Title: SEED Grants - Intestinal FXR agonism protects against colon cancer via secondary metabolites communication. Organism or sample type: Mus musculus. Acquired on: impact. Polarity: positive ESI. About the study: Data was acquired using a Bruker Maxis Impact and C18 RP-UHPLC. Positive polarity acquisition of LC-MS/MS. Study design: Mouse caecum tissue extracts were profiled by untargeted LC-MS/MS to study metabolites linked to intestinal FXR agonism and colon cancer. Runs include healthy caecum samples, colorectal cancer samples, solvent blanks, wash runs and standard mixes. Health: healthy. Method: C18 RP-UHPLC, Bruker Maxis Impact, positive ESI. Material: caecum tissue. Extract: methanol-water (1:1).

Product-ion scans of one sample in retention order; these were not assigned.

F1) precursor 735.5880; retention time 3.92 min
{[173.1290, 1000]; [159.0912, 752]; [201.1216, 326]; [390.0397, 270]; [622.0274, 203]; [130.0633, 193]; [438.2509, 173]; [110.0674, 162]; [371.2034, 145]; [158.0935, 137]; [132.0783, 135]; [593.7153, 134]; [367.1691, 120]; [377.0170, 117]; [131.0783, 110]; [570.2631, 110]; [143.0486, 108]; [186.0831, 108]; [169.0738, 102]; [230.0744, 102]; [343.1696, 99]; [572.2327, 98]; [174.1307, 96]; [184.0657, 95]; [259.1432, 94]; [229.1125, 94]; [329.1906, 92]; [648.2166, 90]}

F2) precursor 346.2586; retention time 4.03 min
{[232.1495, 1000]; [245.0750, 818]; [194.1547, 785]; [187.1103, 734]; [196.1323, 715]; [170.1056, 626]; [304.1012, 589]; [102.0552, 584]; [181.0986, 584]; [87.0531, 575]; [94.0779, 556]; [211.1174, 542]; [256.1047, 542]; [200.1585, 528]; [211.0721, 519]; [179.0808, 509]; [180.1107, 500]; [193.0747, 495]; [174.1227, 486]; [94.0642, 481]; [237.1589, 481]; [184.0768, 458]; [305.1495, 453]; [179.0541, 444]; [271.0837, 439]; [203.0554, 435]; [141.1438, 430]; [178.0913, 430]}

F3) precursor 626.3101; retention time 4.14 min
{[623.0301, 1000]; [624.0370, 303]; [541.0077, 113]; [546.3492, 74]; [528.3445, 65]; [622.0294, 48]; [156.0772, 47]; [510.3364, 44]; [492.3228, 42]; [542.0094, 42]; [559.0249, 40]; [337.2511, 29]; [529.3453, 27]; [393.9676, 26]; [414.9830, 24]; [477.9936, 24]; [476.9993, 23]; [245.9364, 22]; [511.3411, 22]; [540.0104, 22]; [478.9898, 20]; [416.9742, 20]; [560.0283, 19]; [247.9374, 19]; [332.9558, 18]; [394.9700, 18]; [623.1209, 17]; [479.9910, 16]}

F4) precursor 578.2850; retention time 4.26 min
{[380.2933, 1000]; [337.2522, 837]; [444.2977, 719]; [442.2938, 555]; [338.2535, 429]; [381.2977, 343]; [462.3014, 286]; [319.2409, 279]; [108.0483, 273]; [351.2161, 262]; [398.3086, 224]; [295.2430, 211]; [213.1635, 196]; [445.2955, 175]; [106.0543, 169]; [209.1339, 163]; [443.3038, 157]; [295.2050, 152]; [173.1300, 133]; [320.2441, 127]; [388.2416, 127]; [576.2991, 118]; [463.2997, 108]; [339.2599, 102]; [352.2156, 100]; [514.3251, 99]; [225.1574, 95]; [188.0338, 95]}

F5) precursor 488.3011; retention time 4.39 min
{[353.2494, 1000]; [243.1382, 758]; [172.0422, 620]; [307.2398, 604]; [470.2365, 588]; [311.2015, 553]; [354.2493, 521]; [197.1304, 424]; [371.2595, 341]; [335.2392, 323]; [183.1178, 308]; [213.1623, 274]; [237.0848, 257]; [145.1034, 242]; [244.1421, 227]; [471.2466, 215]; [126.0363, 212]; [147.1152, 204]; [131.0863, 194]; [308.2410, 192]; [157.1016, 188]; [225.1615, 182]; [211.1449, 177]; [411.2466, 167]; [389.2673, 157]; [372.2546, 154]; [336.2341, 151]; [486.3260, 150]}

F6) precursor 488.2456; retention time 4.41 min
{[488.2466, 1000]; [172.0432, 348]; [470.2373, 244]; [311.2002, 143]; [243.1375, 114]; [126.0381, 108]; [307.2404, 92]; [353.2467, 89]; [197.1330, 64]; [210.1404, 61]; [471.2382, 61]; [335.2378, 58]; [237.0822, 56]; [198.0569, 56]; [233.1516, 43]; [211.1456, 36]; [147.1172, 36]; [312.2043, 35]; [354.2469, 34]; [455.2092, 33]; [183.1149, 32]; [238.0894, 32]; [274.0856, 30]; [308.2538, 29]; [145.0995, 28]; [285.1854, 26]; [398.2178, 26]; [184.0424, 26]}

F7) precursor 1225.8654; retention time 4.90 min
{[373.2736, 1000]; [355.2633, 738]; [374.2779, 260]; [356.2702, 158]; [391.2892, 132]; [337.2605, 55]; [213.1614, 51]; [431.2794, 47]; [357.2685, 30]; [338.2550, 29]; [353.2404, 29]; [818.5997, 29]; [175.1469, 27]; [255.2109, 27]; [221.1502, 27]; [816.5022, 25]; [159.0915, 25]; [343.2719, 24]; [295.2419, 24]; [817.5750, 24]; [673.3737, 23]; [413.1369, 22]; [392.2856, 22]; [719.7322, 22]; [242.1998, 21]; [371.2523, 21]; [619.3062, 21]; [136.1188, 21]}

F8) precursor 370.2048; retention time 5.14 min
{[348.0858, 1000]; [119.0870, 541]; [105.0689, 420]; [189.1651, 406]; [133.1019, 306]; [161.1331, 306]; [349.0851, 186]; [147.1144, 173]; [211.1433, 172]; [105.0000, 149]; [193.1177, 124]; [91.0508, 119]; [121.1030, 113]; [302.0826, 113]; [241.1584, 109]; [147.0792, 108]; [157.0982, 108]; [173.1336, 108]; [171.1162, 107]; [134.1032, 106]; [143.0824, 105]; [335.2044, 101]; [203.1757, 100]; [259.1707, 97]; [145.1019, 92]; [346.0528, 91]; [101.0857, 87]; [231.1442, 87]}

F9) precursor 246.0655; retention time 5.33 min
{[117.0558, 1000]; [232.0677, 278]; [203.0786, 195]; [132.0641, 179]; [131.0584, 175]; [115.0338, 166]; [89.0404, 160]; [192.0522, 154]; [144.0581, 149]; [118.0666, 142]; [160.0643, 141]; [149.1307, 140]; [162.0643, 137]; [219.0917, 136]; [97.0673, 135]; [166.0335, 129]; [147.1053, 127]; [220.0833, 127]; [214.0612, 121]; [152.0136, 120]; [80.0524, 117]; [207.0524, 116]; [222.0539, 116]; [228.0795, 116]; [177.0912, 115]; [206.0673, 113]; [184.0529, 107]}

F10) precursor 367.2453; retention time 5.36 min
{[367.2458, 1000]; [101.0581, 130]; [176.8867, 95]; [255.0415, 93]; [148.0658, 90]; [178.0258, 81]; [91.0551, 78]; [157.0972, 72]; [221.1504, 69]; [305.2100, 67]; [256.1907, 67]; [287.0639, 66]; [177.1378, 65]; [271.1175, 64]; [249.0634, 62]; [292.1677, 59]; [239.9017, 58]; [294.0600, 58]; [305.2817, 57]; [352.0774, 56]; [348.2835, 56]; [110.0740, 55]; [209.1136, 55]; [338.2305, 54]}

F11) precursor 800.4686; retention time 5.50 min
{[409.1626, 1000]; [410.1659, 291]; [414.2954, 119]; [411.1658, 77]; [413.2625, 41]; [415.2990, 37]; [409.2604, 34]; [411.2552, 28]; [410.2595, 24]; [432.3065, 22]; [412.1764, 20]; [136.0784, 20]; [129.1005, 17]; [373.2727, 16]; [433.3077, 16]; [289.1097, 15]; [413.3170, 13]; [441.2062, 13]; [391.2041, 12]; [760.7230, 11]}

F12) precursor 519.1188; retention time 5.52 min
{[519.1188, 1000]; [374.0659, 395]; [348.0870, 141]; [144.0439, 59]; [375.0659, 31]; [431.2526, 28]; [337.2513, 26]; [319.2407, 24]; [449.2612, 24]; [491.1270, 23]; [517.3666, 20]; [320.0717, 19]; [241.1932, 19]; [429.2319, 18]; [155.0516, 17]; [517.3098, 16]; [413.2418, 16]; [347.1023, 16]; [465.3239, 15]; [316.3219, 14]; [432.2552, 14]; [95.0850, 14]; [242.1080, 14]; [377.1674, 13]; [370.2874, 13]; [203.0500, 13]; [135.0787, 12]; [347.0717, 12]}
